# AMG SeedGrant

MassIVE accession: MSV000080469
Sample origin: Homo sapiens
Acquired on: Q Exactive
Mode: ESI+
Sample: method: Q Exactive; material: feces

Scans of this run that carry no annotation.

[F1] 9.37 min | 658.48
89.060 93
133.086 101
177.112 45
227.200 999
283.263 34
357.279 113
358.282 129
359.279 21
641.446 102
658.473 157

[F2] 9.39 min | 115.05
82.053 999
85.040 37
87.056 126
97.041 102
97.065 37
97.076 165
98.048 60
98.061 102
98.081 21
98.097 39
115.050 517

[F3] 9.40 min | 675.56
89.060 24
117.091 27
149.132 25
195.138 29
215.179 20
221.153 30
247.169 27
265.252 32
275.201 28
283.263 110
321.259 24
339.269 70
357.279 999

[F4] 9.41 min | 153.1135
85.077 90
95.061 131
110.072 111
111.080 97
111.092 256
112.087 999
136.087 216
153.113 448

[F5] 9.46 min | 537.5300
281.295 584
282.279 999
299.305 532
312.299 21
519.526 26
537.535 779

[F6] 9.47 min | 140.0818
81.022 25
81.046 33
82.066 43
83.025 19
97.077 78
98.072 943
99.056 916
99.092 68
100.063 54
111.092 30
112.087 22
116.972 146
122.071 464
123.055 52
123.092 109
140.082 999

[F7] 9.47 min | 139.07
81.045 27
97.064 25
97.077 51
98.048 999
98.072 46
99.043 28
122.072 123
122.097 24

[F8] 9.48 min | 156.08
85.040 23
97.076 38
98.048 999
98.097 71
110.072 399
111.092 46
114.066 129
115.051 25
138.066 34
139.074 996
139.122 43
156.076 54

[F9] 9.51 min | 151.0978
82.066 22
83.061 43
84.056 37
85.077 16
86.036 28
89.060 25
93.045 21
95.061 17
107.061 20
109.076 80
110.072 475
111.079 783
124.087 128
134.071 91
151.098 999

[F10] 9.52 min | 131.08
85.077 330
87.005 53
87.045 43
88.005 999
89.941 57
97.010 708
98.048 102
106.015 43
107.951 58
115.964 292
116.972 65
131.082 21

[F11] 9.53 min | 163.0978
81.045 543
82.053 790
95.061 79
97.077 29
98.072 54
121.077 24
122.071 639
123.079 999
136.087 127
140.082 184
146.071 50
163.098 804

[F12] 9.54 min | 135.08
82.053 31
83.025 29
84.032 117
93.045 916
94.053 819
95.061 38
107.086 28
135.079 999

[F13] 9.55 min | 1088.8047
89.060 30
133.086 29
199.169 61
227.200 999
255.232 988
271.228 27
283.262 59
299.258 30
1088.802 589

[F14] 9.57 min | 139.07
81.045 28
96.081 23
97.064 23
97.076 34
98.048 999
98.072 44
112.051 21
112.087 20
122.072 90

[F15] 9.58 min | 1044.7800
89.060 26
133.086 28
199.169 54
227.200 999
255.232 978
271.226 27
283.263 56
299.256 26
1044.776 609

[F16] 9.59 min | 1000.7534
89.060 25
133.086 22
227.200 969
255.232 999
1000.749 545

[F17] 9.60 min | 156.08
85.040 20
97.077 36
98.048 999
98.097 62
110.072 357
111.092 30
114.066 136
115.051 35
123.079 31
138.066 23
139.074 963
139.123 39
156.076 62

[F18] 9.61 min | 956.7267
89.060 26
133.086 31
227.200 999
255.232 948
271.227 23
299.258 22
956.724 551

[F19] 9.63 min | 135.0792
81.045 25
82.053 25
83.024 27
84.032 111
93.045 944
94.053 791
95.061 33
135.079 999

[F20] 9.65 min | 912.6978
89.060 21
227.200 999
255.232 955
912.697 475

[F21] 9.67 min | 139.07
81.045 27
96.081 22
97.064 25
97.077 43
98.048 999
98.072 38
122.072 111
122.096 24

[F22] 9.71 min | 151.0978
82.066 18
83.061 53
84.056 39
85.077 17
86.035 27
89.060 30
93.045 28
107.061 19
109.076 76
110.072 517
111.079 750
124.087 135
134.071 98
151.098 999

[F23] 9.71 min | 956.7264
89.060 33
133.086 33
171.138 202
199.169 211
227.200 999
255.232 973
283.263 197
311.294 201
956.724 790

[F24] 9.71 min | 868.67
101.060 28
199.169 49
227.200 988
255.231 999
283.263 58
868.671 649

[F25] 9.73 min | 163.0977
81.045 491
82.053 704
95.061 69
97.077 20
98.072 54
121.076 26
122.072 546
123.079 999
136.087 132
140.082 179
146.071 55
163.098 800

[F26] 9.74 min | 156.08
97.076 45
98.048 999
98.097 75
110.072 430
111.092 31
114.066 143
115.050 26
115.106 22
123.079 31
138.066 21
139.074 982
139.106 26
139.123 48
156.077 53

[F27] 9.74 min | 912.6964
133.086 30
171.138 296
199.169 250
227.200 999
255.231 989
283.263 242
311.294 286
393.372 71
912.697 975

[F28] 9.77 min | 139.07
96.081 24
97.064 24
97.076 49
98.048 999
98.072 31
112.051 24
112.087 31
122.072 126
122.097 22

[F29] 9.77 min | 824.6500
87.045 107
117.091 34
199.169 133
227.200 999
255.232 890
283.262 134
393.373 103
824.645 685

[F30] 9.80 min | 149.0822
81.045 75
85.040 47
95.061 26
107.061 90
108.068 999
121.029 77
122.071 330
140.082 111
149.082 687

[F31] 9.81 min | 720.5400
89.060 86
99.081 61
101.096 68
115.076 244
115.112 256
117.091 999
133.086 86
173.154 344
175.132 517
193.936 62
229.142 201
231.160 65
231.196 83
233.175 568
402.192 54
664.932 68
720.538 103

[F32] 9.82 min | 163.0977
81.045 539
82.053 776
95.061 61
97.076 25
98.072 47
99.056 20
110.072 20
121.076 29
122.071 587
123.079 999
136.087 118
140.082 180
146.071 51
163.098 766

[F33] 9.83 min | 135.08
82.053 28
84.032 105
93.045 919
94.053 828
95.061 35
107.086 24
108.069 26
135.079 999

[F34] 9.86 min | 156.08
97.076 29
98.048 999
98.097 57
110.072 392
111.092 31
113.108 28
114.066 138
115.051 27
138.066 24
139.074 948
139.123 49
156.077 52

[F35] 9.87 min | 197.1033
85.040 33
85.077 62
107.982 32
108.925 28
110.072 403
111.092 119
112.051 35
113.082 227
124.087 52
126.066 37
137.082 382
139.123 36
151.098 483
155.093 535
179.093 999
180.149 30
197.104 215

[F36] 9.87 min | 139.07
81.045 24
97.065 30
97.077 54
98.048 999
98.072 47
98.097 22
99.043 26
111.092 25
112.051 23
122.072 116
122.097 30

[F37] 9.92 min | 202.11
120.056 76
161.082 999
162.090 44
179.093 160
202.109 307

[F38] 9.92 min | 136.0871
82.066 9
83.061 41
93.045 39
94.049 43
94.054 10
95.061 377
96.069 189
107.061 13
108.056 10
109.076 217
119.061 42
136.087 999

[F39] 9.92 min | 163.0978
81.045 549
82.053 745
95.061 81
97.076 41
98.072 76
109.077 23
120.056 28
121.076 32
122.072 652
123.079 999
136.087 155
140.082 212
146.071 56
163.098 918

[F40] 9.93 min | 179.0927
95.061 133
96.056 21
97.040 129
110.072 24
120.056 27
137.082 999
138.066 33
138.103 31
161.082 26
179.093 316

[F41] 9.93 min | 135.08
82.053 20
83.025 22
84.032 104
93.045 984
94.053 854
95.061 35
107.086 25
108.056 28
108.068 24
135.079 999

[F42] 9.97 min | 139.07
81.045 31
97.064 24
97.077 65
98.048 999
98.072 44
98.097 23
111.092 23
122.071 120
122.097 26

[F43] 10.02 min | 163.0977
81.045 469
82.053 654
95.061 51
98.072 34
122.072 468
123.079 999
136.087 106
140.082 117
146.071 25
163.098 616

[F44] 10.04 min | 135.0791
84.032 98
93.045 999
94.053 876
95.061 45
107.086 21
135.080 994

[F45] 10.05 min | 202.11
93.045 30
114.956 28
120.056 87
161.082 999
162.090 50
178.960 37
179.093 147
202.109 338

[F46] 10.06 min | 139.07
81.045 22
97.076 58
98.048 999
98.072 41
98.097 27
99.043 26
111.092 21
112.051 20
112.087 21
122.072 127
122.080 21
139.074 107

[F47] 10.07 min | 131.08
79.000 34
85.077 305
87.004 39
87.045 49
88.005 999
89.941 53
97.010 769
98.048 96
106.015 45
107.951 54
113.035 36
113.964 43
114.043 42
115.964 261
116.972 81
121.966 41
131.082 20

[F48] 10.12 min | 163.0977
81.045 623
82.053 763
95.061 66
97.076 26
98.072 61
121.076 34
122.071 659
123.079 999
136.087 136
140.082 224
146.071 72
163.098 936

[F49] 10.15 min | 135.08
82.053 23
83.025 23
84.032 121
93.045 924
94.053 853
95.061 45
107.086 19
108.056 20
108.068 20
135.079 999

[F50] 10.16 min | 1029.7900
157.160 29
173.878 27
199.168 31
227.200 999
228.204 315
255.232 309
256.236 169
283.263 825
284.267 400
311.295 33
346.178 29
637.817 34
1029.786 872

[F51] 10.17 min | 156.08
97.076 25
98.048 999
98.096 43
110.072 366
114.066 141
138.066 32
139.074 912
139.123 29
156.077 44

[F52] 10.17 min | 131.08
85.077 232
87.004 37
87.045 31
88.005 999
97.010 788
98.048 71
106.015 56
107.951 48
113.035 34
114.043 31
115.964 270
116.972 55
121.966 31

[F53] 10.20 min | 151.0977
82.066 21
83.061 60
84.056 38
86.035 22
89.060 22
93.045 26
107.061 21
109.076 82
110.072 475
111.079 795
124.087 139
134.071 98
151.098 999

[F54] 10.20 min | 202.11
114.957 35
120.056 72
161.082 999
162.090 42
178.960 44
179.093 142
202.109 355

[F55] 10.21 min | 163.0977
81.045 535
82.053 764
95.061 66
97.077 25
98.072 54
121.076 24
122.071 623
123.079 999
136.087 129
140.082 165
146.071 54
163.098 816

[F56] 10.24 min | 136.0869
82.066 10
83.061 32
91.055 9
93.045 34
94.048 44
94.054 13
95.061 390
96.045 12
96.069 193
107.061 28
108.056 19
109.076 242
119.061 51
136.087 999

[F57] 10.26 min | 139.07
81.045 28
96.081 29
97.064 20
97.076 53
98.048 999
98.072 33
98.097 24
99.043 25
112.087 23
122.071 133
122.096 33

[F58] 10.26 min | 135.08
83.024 27
84.032 101
93.045 934
94.053 828
95.061 44
107.086 27
108.056 25
108.069 27
135.079 999

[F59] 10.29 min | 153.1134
85.077 73
95.061 161
109.077 26
110.072 72
111.080 70
111.092 231
112.087 999
136.087 244
153.113 414

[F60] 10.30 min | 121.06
80.037 35
81.045 999
94.066 33
106.040 33
121.064 784
